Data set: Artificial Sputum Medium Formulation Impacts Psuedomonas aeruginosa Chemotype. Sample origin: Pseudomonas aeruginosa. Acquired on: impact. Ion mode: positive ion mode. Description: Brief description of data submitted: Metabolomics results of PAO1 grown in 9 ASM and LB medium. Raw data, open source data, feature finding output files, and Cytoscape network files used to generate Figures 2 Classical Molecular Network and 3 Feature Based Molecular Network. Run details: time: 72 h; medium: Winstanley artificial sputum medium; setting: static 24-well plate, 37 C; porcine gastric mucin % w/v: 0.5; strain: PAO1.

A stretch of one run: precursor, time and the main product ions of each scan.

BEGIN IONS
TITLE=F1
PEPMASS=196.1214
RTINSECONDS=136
70.9576 202
72.9372 144
84.0820 132
93.0713 104
103.0551 200
111.9843 174
114.9477 186
120.0812 537
130.9639 74
132.9586 722
142.9540 999
155.9771 210
169.0755 236
179.0603 83
END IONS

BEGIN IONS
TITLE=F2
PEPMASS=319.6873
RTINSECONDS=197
116.0705 110
129.1038 125
139.0874 142
143.0721 88
144.0815 999
145.0833 171
151.1241 89
154.0660 91
160.9913 131
171.0929 197
182.0617 138
208.1429 107
236.1395 633
237.1423 138
END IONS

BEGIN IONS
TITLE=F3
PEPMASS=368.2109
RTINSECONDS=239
116.0705 154
182.0854 318
210.0798 999
211.0853 428
212.0891 132
236.0961 150
279.1122 174
282.1069 274
283.1098 150
284.1047 158
297.1223 258
350.1989 341
353.1865 501
368.2087 891
END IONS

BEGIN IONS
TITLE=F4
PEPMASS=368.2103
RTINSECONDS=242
182.0866 79
197.0696 118
210.0800 999
211.0851 409
212.0906 90
236.0964 204
251.1195 112
279.1110 154
282.1007 164
297.1232 267
350.2010 318
351.2016 144
353.1833 128
368.2117 688
END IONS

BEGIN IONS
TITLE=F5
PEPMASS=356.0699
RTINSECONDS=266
98.9744 110
144.1395 111
179.0608 159
181.0768 81
207.0561 999
210.0781 86
219.0248 475
220.0284 95
237.0347 290
244.0419 175
253.0467 187
255.0956 78
256.9655 144
281.0258 99
END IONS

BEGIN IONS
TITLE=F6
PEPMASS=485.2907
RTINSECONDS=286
158.0792 139
199.1468 126
209.1334 91
227.1437 101
319.2428 280
320.2453 126
337.2527 534
338.2584 261
412.2838 999
413.2705 305
413.2904 329
414.2950 114
430.2982 197
470.2895 222
END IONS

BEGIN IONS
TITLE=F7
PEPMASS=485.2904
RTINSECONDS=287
99.0813 268
146.0407 353
158.0824 386
158.1142 345
199.1514 479
213.1667 288
227.1451 463
337.2554 942
338.2600 560
339.2552 260
355.2679 329
412.2877 999
413.2663 544
414.2882 248
END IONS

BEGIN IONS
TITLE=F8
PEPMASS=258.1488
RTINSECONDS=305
98.9757 558
144.0448 133
146.0611 170
158.0596 204
159.0677 428
160.0755 148
175.0631 730
183.0684 132
184.0755 229
186.0528 123
188.0726 134
198.0929 380
199.0972 133
258.1494 999
END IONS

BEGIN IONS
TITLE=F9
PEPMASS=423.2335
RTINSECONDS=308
93.0683 63
111.0535 55
119.0840 55
163.1501 58
186.1117 84
210.0793 56
214.9272 59
240.2352 82
241.2323 56
293.0197 78
325.0900 129
325.1708 77
341.0016 69
423.2366 999
END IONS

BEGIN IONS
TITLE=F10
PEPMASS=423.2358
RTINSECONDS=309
91.0578 102
129.1062 73
197.0701 93
210.0784 126
210.1392 70
234.1508 69
240.2347 173
241.2326 82
281.1685 73
343.1021 74
361.1833 74
399.1624 74
421.1018 75
423.2361 999
END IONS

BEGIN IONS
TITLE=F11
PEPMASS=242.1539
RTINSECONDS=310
98.9748 838
130.0669 72
140.0014 69
145.0549 57
158.0595 67
159.0676 999
160.0708 203
172.0753 214
184.0753 332
185.0829 130
186.0862 80
198.0932 104
199.0976 60
242.1537 679
END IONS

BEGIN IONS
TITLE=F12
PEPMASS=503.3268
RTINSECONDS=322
242.1548 85
244.1690 999
245.1730 261
260.1642 926
261.1677 178
465.2868 21
END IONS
